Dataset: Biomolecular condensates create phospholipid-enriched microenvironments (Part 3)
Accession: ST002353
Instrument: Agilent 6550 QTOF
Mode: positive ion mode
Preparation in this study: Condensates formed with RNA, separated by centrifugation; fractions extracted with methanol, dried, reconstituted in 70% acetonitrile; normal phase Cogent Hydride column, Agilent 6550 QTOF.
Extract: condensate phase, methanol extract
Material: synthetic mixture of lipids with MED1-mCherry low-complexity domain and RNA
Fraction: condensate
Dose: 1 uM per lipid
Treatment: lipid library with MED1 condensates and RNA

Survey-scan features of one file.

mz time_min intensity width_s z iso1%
327.289 9.02 9.5e3 18 - -
350.120 9.02 8.6e3 5 - -
355.319 9.02 6.5e3 17 - -
215.170 9.02 5.9e3 8 - -
141.096 9.02 5.8e3 4 - -
374.364 9.02 5.2e3 5 - -
154.086 9.04 2.2e4 21 - -
222.148 9.04 1.6e4 23 - -
313.236 9.04 1.5e4 21 - -
249.185 9.04 1.3e4 20 - -
239.130 9.04 1.2e4 7 - -
171.138 9.04 1.2e4 20 - -
275.164 9.04 9.2e3 17 - -
131.047 9.04 8.6e3 18 - -
356.243 9.04 8.3e3 18 - -
236.097 9.04 8.0e3 18 - -
214.087 9.04 7.2e3 19 - -
280.162 9.04 7.1e3 17 - -
327.079 9.04 6.6e3 17 - -
179.108 9.04 6.4e3 16 - -
371.261 9.04 6.2e3 12 - -
429.255 9.04 5.7e3 13 - -
207.173 9.04 5.0e3 8 - -
234.148 9.04 4.9e3 14 - -
288.219 9.04 4.9e3 6 - -
357.303 9.04 4.8e3 11 - -
363.251 9.04 4.6e3 5 - -
736.576 9.04 4.0e3 5 - -
219.099 9.05 3.8e4 25 - -
269.139 9.05 2.1e4 24 - -
209.190 9.05 1.8e4 29 - -
309.170 9.05 1.7e4 21 - -
178.107 9.05 1.5e4 10 - -
213.149 9.05 1.4e4 20 - -
267.195 9.05 1.3e4 20 - -
253.143 9.05 1.3e4 20 - -
324.216 9.05 1.1e4 20 - -
271.191 9.05 1.0e4 18 - -
243.161 9.05 1.0e4 15 - -
194.100 9.05 9.9e3 19 - -
194.115 9.05 9.1e3 19 - -
109.101 9.05 8.7e3 17 - -
303.198 9.05 8.2e3 18 - -
195.108 9.05 7.9e3 12 - -
707.019 9.05 7.9e3 7 - -
147.077 9.05 7.7e3 17 - -
213.112 9.05 7.3e3 18 - -
299.181 9.05 6.9e3 8 - -
813.565 9.05 6.5e3 12 - -
337.211 9.05 6.3e3 17 - -
228.201 9.05 5.8e3 16 - -
192.101 9.05 5.1e3 10 - -
324.187 9.05 5.1e3 13 - -
369.300 9.05 5.0e3 11 - -
392.287 9.05 4.6e3 6 - -
306.206 9.05 4.6e3 7 - -
194.080 9.05 4.5e3 6 - -
292.191 9.07 2.9e4 23 - -
327.208 9.07 1.4e4 21 - -
703.022 9.07 1.3e4 12 1 59
247.093 9.07 1.2e4 18 - -
338.233 9.07 1.1e4 19 - -
297.278 9.07 1.1e4 19 - -
200.128 9.07 9.1e3 18 - -
211.132 9.07 9.1e3 18 - -
169.089 9.07 8.8e3 17 - -
259.159 9.07 8.2e3 17 - -
432.242 9.07 8.0e3 17 - -
244.191 9.07 6.3e3 15 - -
258.208 9.07 6.2e3 17 - -
342.302 9.07 5.8e3 16 - -
202.144 9.07 5.7e3 17 - -
228.161 9.07 5.6e3 8 - -
353.305 9.07 5.3e3 16 - -
171.109 9.07 5.2e3 7 - -
115.049 9.07 5.1e3 14 - -
217.122 9.07 4.9e3 7 - -
342.267 9.07 4.9e3 8 - -
175.111 9.07 4.5e3 7 - -
149.023 9.09 3.1e4 28 - -
269.247 9.09 1.9e4 23 1 28
165.055 9.09 1.7e4 20 - -
328.212 9.09 1.1e4 19 - -
199.135 9.09 9.3e3 18 - -
157.059 9.09 8.0e3 13 - -
286.240 9.09 7.1e3 17 - -
141.066 9.09 6.5e3 17 - -
272.224 9.09 5.6e3 16 - -
347.333 9.09 5.4e3 14 - -
193.122 9.09 5.2e3 14 - -
298.278 9.09 4.8e3 14 - -
125.094 9.09 4.5e3 10 - -
302.197 9.10 3.9e4 129 - -
734.570 9.10 3.4e4 22 1 44
774.591 9.10 2.5e4 20 - -
399.107 9.10 2.4e4 21 - -
227.200 9.10 2.3e4 99 - -
369.242 9.10 1.6e4 22 - -
342.227 9.10 1.6e4 21 - -
267.159 9.10 1.5e4 22 - -
